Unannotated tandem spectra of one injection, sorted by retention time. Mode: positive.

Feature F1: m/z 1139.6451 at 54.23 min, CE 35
mz 1010.5094 intensity 0.034
mz 1079.5658 intensity 0.088
mz 1081.5387 intensity 1.000
mz 1082.5880 intensity 0.612
mz 1083.5526 intensity 0.087
mz 1111.4954 intensity 0.024
mz 1121.0153 intensity 0.027
mz 1121.6696 intensity 0.393
mz 1122.6309 intensity 0.231
mz 1123.6899 intensity 0.031

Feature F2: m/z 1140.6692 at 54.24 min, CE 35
mz 1010.5321 intensity 0.035
mz 1011.5548 intensity 0.030
mz 1081.5260 intensity 1.000
mz 1082.5986 intensity 0.612
mz 1083.5486 intensity 0.280
mz 1111.6396 intensity 0.029
mz 1121.0509 intensity 0.056
mz 1121.6729 intensity 0.355
mz 1122.6320 intensity 0.242
mz 1123.6204 intensity 0.100

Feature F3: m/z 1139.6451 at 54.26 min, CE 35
mz 1010.4083 intensity 0.042
mz 1053.6241 intensity 0.028
mz 1079.6406 intensity 0.047
mz 1081.6166 intensity 1.000
mz 1082.6146 intensity 0.501
mz 1083.6118 intensity 0.033
mz 1111.5629 intensity 0.022
mz 1121.6246 intensity 0.354
mz 1122.6082 intensity 0.204

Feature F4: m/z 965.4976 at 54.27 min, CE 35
mz 681.2661 intensity 1.000
mz 682.3457 intensity 0.282
mz 683.4086 intensity 0.331
mz 685.3640 intensity 0.579
mz 686.3341 intensity 0.167
mz 852.5645 intensity 0.130
mz 917.1520 intensity 0.164
mz 945.1007 intensity 0.251
mz 945.8445 intensity 0.198
mz 946.8352 intensity 0.144

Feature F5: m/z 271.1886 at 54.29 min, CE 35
mz 176.1603 intensity 0.325
mz 204.0977 intensity 0.541
mz 205.0904 intensity 0.251
mz 206.1149 intensity 0.361
mz 224.1977 intensity 0.127
mz 229.0766 intensity 0.306
mz 230.1402 intensity 0.129
mz 231.2611 intensity 0.136
mz 242.1468 intensity 1.000
mz 244.1336 intensity 0.124

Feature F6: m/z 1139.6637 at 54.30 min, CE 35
mz 1010.5171 intensity 0.041
mz 1011.7904 intensity 0.031
mz 1053.5394 intensity 0.031
mz 1079.7408 intensity 0.039
mz 1081.6141 intensity 1.000
mz 1082.6141 intensity 0.554
mz 1083.6187 intensity 0.042
mz 1120.9745 intensity 0.036
mz 1121.6383 intensity 0.324
mz 1122.5886 intensity 0.222

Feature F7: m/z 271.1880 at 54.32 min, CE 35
mz 168.0458 intensity 0.252
mz 203.9796 intensity 0.472
mz 206.0241 intensity 0.581
mz 207.1411 intensity 0.125
mz 226.1445 intensity 0.245
mz 230.8605 intensity 0.242
mz 234.2108 intensity 0.462
mz 242.0975 intensity 1.000
mz 250.9818 intensity 0.163
mz 253.0956 intensity 0.314

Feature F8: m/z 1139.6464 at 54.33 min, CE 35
mz 1010.5552 intensity 0.039
mz 1053.5974 intensity 0.030
mz 1079.5841 intensity 0.053
mz 1080.9385 intensity 0.130
mz 1081.6132 intensity 1.000
mz 1082.5994 intensity 0.648
mz 1083.6937 intensity 0.049
mz 1111.6417 intensity 0.028
mz 1121.6163 intensity 0.432
mz 1122.6283 intensity 0.253

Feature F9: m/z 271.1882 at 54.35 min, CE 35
mz 182.1038 intensity 0.193
mz 204.1467 intensity 0.922
mz 206.0922 intensity 0.597
mz 226.0333 intensity 0.308
mz 230.2003 intensity 0.281
mz 242.1537 intensity 1.000
mz 243.2779 intensity 0.123
mz 254.0603 intensity 0.155
mz 255.1303 intensity 0.193
mz 262.2154 intensity 0.673

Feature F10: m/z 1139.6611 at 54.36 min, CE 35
mz 1010.5657 intensity 0.046
mz 1011.6711 intensity 0.036
mz 1079.6449 intensity 0.057
mz 1080.9269 intensity 0.126
mz 1081.5969 intensity 1.000
mz 1082.6198 intensity 0.664
mz 1083.6185 intensity 0.066
mz 1120.9465 intensity 0.069
mz 1121.6512 intensity 0.391
mz 1122.6061 intensity 0.261

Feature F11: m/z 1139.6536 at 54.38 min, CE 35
mz 1010.6387 intensity 0.049
mz 1053.4698 intensity 0.028
mz 1079.5453 intensity 0.062
mz 1081.5137 intensity 1.000
mz 1082.5764 intensity 0.562
mz 1083.5920 intensity 0.047
mz 1111.4589 intensity 0.022
mz 1112.3762 intensity 0.028
mz 1121.6876 intensity 0.428
mz 1122.6315 intensity 0.173

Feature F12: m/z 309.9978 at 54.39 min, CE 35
mz 202.0024 intensity 0.130
mz 204.0441 intensity 0.234
mz 244.0140 intensity 0.363
mz 245.0470 intensity 0.225
mz 245.9915 intensity 0.624
mz 247.0196 intensity 0.160
mz 267.9476 intensity 0.555
mz 281.1126 intensity 0.171
mz 282.0212 intensity 1.000
mz 283.0113 intensity 0.123

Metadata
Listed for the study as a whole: Arabidopsis thaliana, blank sample
MS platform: LTQ-FT (Thermo Fisher Scientific)
Sample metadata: tissue: leaf; organism: Arabidopsis thaliana; genotype: wild-type; ecotype: Col-0
Project: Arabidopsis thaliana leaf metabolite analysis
